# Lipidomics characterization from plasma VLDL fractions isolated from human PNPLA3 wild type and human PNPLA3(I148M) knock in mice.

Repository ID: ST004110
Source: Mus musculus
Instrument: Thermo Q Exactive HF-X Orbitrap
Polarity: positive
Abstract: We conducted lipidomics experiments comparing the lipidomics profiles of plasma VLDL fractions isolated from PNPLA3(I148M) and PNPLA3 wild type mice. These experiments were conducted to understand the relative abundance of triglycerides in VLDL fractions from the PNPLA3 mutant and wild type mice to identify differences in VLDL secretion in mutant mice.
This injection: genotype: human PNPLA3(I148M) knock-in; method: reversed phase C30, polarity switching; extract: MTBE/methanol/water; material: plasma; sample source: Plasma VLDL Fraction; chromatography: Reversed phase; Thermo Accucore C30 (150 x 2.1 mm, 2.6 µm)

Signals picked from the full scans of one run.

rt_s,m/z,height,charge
1528,347.2551,4.4e5,-
1528,301.2233,4.1e5,-
1528,305.2082,3.4e5,-
1528,403.3179,3.3e5,-
1528,349.2709,2.8e5,-
1528,201.1711,2.8e5,-
1528,217.1659,2.4e5,-
1528,254.1974,2.4e5,-
1528,355.2449,2.0e5,-
1528,311.2553,1.7e5,-
1528,305.2335,1.6e5,-
1528,217.1406,1.6e5,-
1528,277.1283,1.5e5,-
1528,292.1514,4.3e5,-
1528,331.2238,3.6e5,-
1528,259.1874,3.2e5,-
1528,240.1822,3.2e5,-
1528,327.2136,2.7e5,-
1528,321.1780,2.4e5,-
1528,365.2659,1.7e5,-
1528,204.1241,1.7e5,-
1528,312.2137,1.3e5,-
1528,349.1729,1.1e5,-
1529,287.2076,1.5e5,-
1531,243.0194,3.4e5,-
1531,259.0701,2.6e5,-
1531,262.0502,1.6e5,-
1531,371.2153,1.3e5,-
1531,424.3631,1.2e5,-
1532,314.1525,4.7e5,1
1532,275.1613,4.2e5,-
1532,314.1930,2.1e5,-
1532,230.1613,2.1e5,-
1532,268.1961,1.7e5,-
1532,231.1814,1.7e5,-
1532,347.1937,1.6e5,-
1532,435.2212,1.4e5,-
1532,222.1794,1.3e5,-
1532,280.2576,1.2e5,-
1532,201.1598,1.1e5,-
1532,415.3031,9.8e4,-
1533,288.1777,4.5e5,-
1533,273.1921,2.5e5,-
1533,360.1579,2.2e5,-
1534,259.1764,1.7e5,-
1534,317.1828,1.6e5,-
1534,297.1218,1.2e5,-
1535,225.2333,1.7e5,-
1535,312.1775,1.2e5,-
1535,208.1556,1.1e5,-
1536,225.1961,1.5e5,-
1536,306.1672,1.4e5,-
1536,307.0313,1.3e5,-
1536,305.1948,1.2e5,-
1536,355.2201,9.7e4,-
1536,362.2045,9.6e4,-
1537,253.1408,4.7e5,-
1537,294.1671,3.0e5,-
1537,359.2150,2.0e5,-
1537,260.1831,1.8e5,-
1537,272.1832,1.5e5,-
1537,274.1657,1.5e5,-
1537,383.2516,1.7e5,-
1537,225.1109,1.3e5,-
1537,244.0857,1.2e5,-
1537,349.2095,1.2e5,-
1537,258.1756,1.1e5,-
1537,237.1461,1.1e5,-
1538,302.1931,2.7e5,-
1538,285.2031,2.1e5,-
1538,333.2759,1.7e5,-
1538,248.1615,1.7e5,-
1538,266.2419,1.6e5,-
1538,231.1564,1.6e5,-
1538,261.1668,1.3e5,-
1538,263.2228,1.1e5,-
1538,331.2088,1.0e5,-
1539,214.1663,1.8e5,-
1539,308.1266,1.2e5,-
1539,217.1548,1.1e5,-
1539,220.9347,1.1e5,-
1540,367.2202,2.0e5,-
1540,223.1305,1.1e5,-
1540,210.1431,1.0e5,-
1540,204.0553,1.0e5,-
1541,242.1612,3.4e5,-
1541,399.2444,2.0e5,-
1541,301.1981,2.0e5,-
1541,212.1139,1.3e5,-
1541,241.1295,1.2e5,-
1541,353.1238,1.1e5,-
1541,262.1212,1.1e5,-
1542,214.0499,1.1e5,-
1542,359.1674,1.0e5,-
1543,296.1092,1.5e5,-
1544,248.1058,4.0e5,-
1544,248.1506,3.9e5,-
1544,294.1110,3.0e5,-
1544,220.0696,2.5e5,-
1544,250.1037,1.6e5,-
